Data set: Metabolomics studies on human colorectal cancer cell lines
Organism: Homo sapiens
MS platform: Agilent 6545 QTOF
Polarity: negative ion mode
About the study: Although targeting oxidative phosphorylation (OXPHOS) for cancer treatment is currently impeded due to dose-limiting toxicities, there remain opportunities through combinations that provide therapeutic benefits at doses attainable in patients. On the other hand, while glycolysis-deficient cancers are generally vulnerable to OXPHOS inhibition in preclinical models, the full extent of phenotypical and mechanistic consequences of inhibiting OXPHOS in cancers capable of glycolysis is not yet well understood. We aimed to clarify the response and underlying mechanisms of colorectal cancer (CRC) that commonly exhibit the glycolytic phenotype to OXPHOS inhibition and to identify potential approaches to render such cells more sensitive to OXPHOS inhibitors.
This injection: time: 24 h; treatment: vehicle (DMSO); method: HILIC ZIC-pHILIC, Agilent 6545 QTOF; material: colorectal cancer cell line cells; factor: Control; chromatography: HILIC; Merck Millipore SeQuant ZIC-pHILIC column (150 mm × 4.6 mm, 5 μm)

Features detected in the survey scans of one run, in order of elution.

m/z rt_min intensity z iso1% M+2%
833.608 4.30 2.1e3 - - -
772.526 4.31 3.7e3 - - -
360.173 4.31 2.6e3 - - -
295.003 4.31 2.6e3 - - -
347.171 4.31 2.2e3 - - -
359.193 4.32 5.0e3 - - -
747.549 4.32 3.2e3 - - -
223.170 4.33 6.7e3 - - -
99.045 4.33 3.4e3 - - -
223.188 4.33 3.3e3 - - -
225.089 4.33 2.5e3 - - -
738.533 4.33 2.5e3 - - -
419.253 4.33 2.5e3 - - -
228.178 4.34 6.1e3 - - -
66.010 4.34 6.0e3 - - -
582.368 4.34 2.8e3 - - -
185.082 4.34 2.2e3 - - -
225.111 4.35 2.5e3 - - -
450.261 4.35 2.3e3 - - -
360.175 4.35 2.2e3 - - -
544.992 4.36 4.2e3 - - -
87.009 4.36 2.9e3 - - -
262.144 4.36 2.3e3 - - -
847.637 4.37 6.8e3 - - -
167.107 4.37 5.2e3 - - -
301.123 4.37 3.0e3 - - -
240.119 4.39 8.2e3 - - -
240.161 4.39 3.0e3 - - -
280.163 4.39 2.8e3 - - -
167.123 4.39 2.3e3 - - -
178.100 4.39 2.3e3 - - -
196.110 4.40 5.7e3 - - -
196.127 4.40 2.5e3 - - -
419.078 4.40 2.4e3 - - -
845.569 4.41 3.4e3 - - -
66.020 4.41 2.7e3 - - -
111.045 4.41 2.1e3 - - -
175.097 4.42 3.3e3 - - -
807.557 4.42 3.1e3 - - -
327.178 4.43 2.3e3 - - -
244.154 4.44 3.6e3 - - -
444.997 4.45 5.1e3 - - -
435.084 4.45 4.2e3 - - -
845.605 4.45 3.0e3 - - -
315.178 4.45 2.8e3 - - -
435.104 4.45 2.4e3 - - -
241.106 4.46 3.2e3 - - -
255.087 4.46 2.5e3 - - -
807.499 4.46 2.3e3 - - -
418.099 4.48 5.9e3 - - -
155.087 4.48 4.8e3 - - -
700.557 4.48 4.2e3 - - -
862.589 4.48 2.6e3 - - -
560.900 4.49 5.7e3 - - -
840.569 4.49 2.8e3 - - -
181.081 4.49 2.4e3 - - -
155.071 4.50 9.7e3 - - -
199.061 4.50 4.0e3 - - -
181.063 4.50 3.6e3 - - -
129.069 4.50 3.4e3 - - -
197.082 4.51 4.0e3 - - -
153.092 4.51 2.7e3 - - -
603.986 4.51 2.6e3 - - -
1030.350 4.51 2.3e3 - - -
241.143 4.52 7.6e3 - - -
129.055 4.52 6.1e3 - - -
115.076 4.52 4.3e3 - - -
345.154 4.52 3.9e3 - - -
213.076 4.52 3.4e3 - - -
245.103 4.52 3.0e3 - - -
845.593 4.52 2.7e3 - - -
115.090 4.52 2.1e3 - - -
202.109 4.53 9.9e3 - - -
236.098 4.53 6.5e3 - - -
202.125 4.53 5.5e3 - - -
325.204 4.53 4.3e3 - - -
526.348 4.53 4.0e3 - - -
265.179 4.53 3.8e3 - - -
273.131 4.53 3.7e3 - - -
243.124 4.53 2.7e3 - - -
287.147 4.53 2.6e3 - - -
227.093 4.53 2.6e3 - - -
344.206 4.53 2.3e3 - - -
261.132 4.53 2.2e3 - - -
344.151 4.53 2.2e3 - - -
694.342 4.54 1.0e4 1 35 -
512.333 4.54 5.1e3 - - -
373.083 4.54 4.2e3 - - -
259.118 4.54 4.1e3 - - -
301.163 4.54 3.5e3 - - -
348.180 4.54 3.4e3 - - -
200.129 4.54 2.8e3 - - -
215.093 4.54 2.3e3 - - -
223.108 4.54 2.2e3 - - -
329.158 4.54 2.2e3 - - -
173.081 4.54 2.1e3 - - -
217.107 4.54 2.1e3 - - -
239.092 4.55 7.1e3 - - -
495.208 4.55 4.4e3 - - -
329.115 4.55 3.0e3 - - -
786.399 4.55 2.6e3 - - -
227.128 4.55 2.4e3 - - -
850.393 4.55 2.4e3 - - -
498.317 4.55 2.2e3 - - -
187.061 4.55 2.2e3 - - -
302.088 4.57 2.1e3 - - -
560.899 4.60 7.5e3 - - -
835.568 4.60 4.0e3 - - -
872.613 4.60 2.4e3 - - -
267.179 4.60 2.3e3 - - -
842.553 4.62 4.9e3 - - -
762.529 4.63 2.9e3 - - -
700.558 4.63 2.9e3 - - -
122.898 4.66 5.5e3 - - -
644.987 4.68 2.1e3 - - -
848.635 4.69 6.4e3 1 54 -
323.151 4.70 3.1e3 - - -
244.118 4.71 2.1e3 - - -
494.994 4.72 3.4e3 - - -
108.020 4.72 2.2e3 - - -
843.564 4.73 2.2e3 - - -
255.252 4.77 2.3e3 - - -
169.098 4.78 3.3e3 - - -
112.015 4.79 4.2e3 - - -
560.900 4.80 6.7e3 - - -
785.541 4.81 3.1e3 - - -
904.551 4.84 2.4e3 - - -
807.567 4.85 2.1e3 - - -
173.045 4.87 2.3e3 - - -
122.912 4.88 3.0e3 - - -
494.994 4.88 2.9e3 - - -
594.991 4.93 2.1e3 - - -
325.204 4.95 2.4e3 - - -
770.567 4.95 2.1e3 - - -
120.053 4.96 6.1e3 - - -
544.993 4.96 2.6e3 - - -
444.996 4.97 3.6e3 - - -
603.985 4.97 2.4e3 - - -
418.098 5.03 4.4e3 - - -
835.571 5.05 2.2e3 - - -
844.584 5.06 3.0e3 - - -
762.525 5.06 2.1e3 - - -
250.977 5.10 2.5e3 - - -
189.032 5.12 2.7e3 - - -
154.037 5.12 2.3e3 - - -
120.053 5.20 6.4e3 - - -
560.899 5.23 7.3e3 - - -
435.105 5.23 3.6e3 - - -
394.998 5.23 3.5e3 - - -
842.550 5.24 2.3e3 - - -
326.035 5.25 2.4e3 - - -
144.045 5.26 3.4e3 - - -
594.988 5.26 2.2e3 - - -
544.992 5.28 2.8e3 - - -
247.458 5.29 3.3e3 - - -
191.017 5.29 2.1e3 - - -
188.035 5.30 4.3e3 - - -
202.107 5.30 2.6e3 - - -
341.182 5.30 2.1e3 - - -
92.026 5.31 2.1e3 - - -
444.996 5.32 2.9e3 - - -
268.010 5.32 2.1e3 - - -
250.977 5.34 3.1e3 - - -
297.191 5.38 5.0e3 - - -
196.045 5.38 4.1e3 - - -
196.028 5.40 8.3e3 - - -
159.081 5.42 2.3e3 - - -
281.002 5.47 2.5e3 - - -
204.913 5.47 2.3e3 - - -
122.968 5.50 4.5e3 - - -
76.981 5.50 2.6e3 - - -
120.053 5.51 5.9e3 - - -
60.993 5.51 3.0e3 - - -
416.112 5.52 3.5e3 - - -
190.053 5.55 5.6e3 - - -
190.071 5.57 2.6e3 - - -
115.076 5.59 3.0e3 - - -
166.070 5.59 2.1e3 - - -
444.996 5.61 3.6e3 - - -
494.994 5.64 3.4e3 - - -
435.105 5.65 7.7e3 - - -
416.112 5.65 3.9e3 - - -
189.031 5.65 3.0e3 - - -
281.003 5.66 2.7e3 - - -
352.098 5.67 4.2e3 - - -
436.110 5.69 2.3e3 - - -
172.958 5.70 2.9e3 - - -
247.458 5.72 3.8e3 - - -
173.008 5.74 2.2e3 - - -
544.993 5.75 3.0e3 - - -
172.991 5.76 4.0e3 - - -
188.939 5.77 2.1e3 - - -
766.569 5.79 2.9e3 - - -
253.018 5.81 3.4e3 - - -
159.066 5.82 4.1e3 - - -
354.051 5.82 2.9e3 - - -
603.987 5.84 2.4e3 - - -
644.987 5.85 2.2e3 - - -
252.034 5.86 9.2e3 - - -
419.079 5.86 2.1e3 - - -
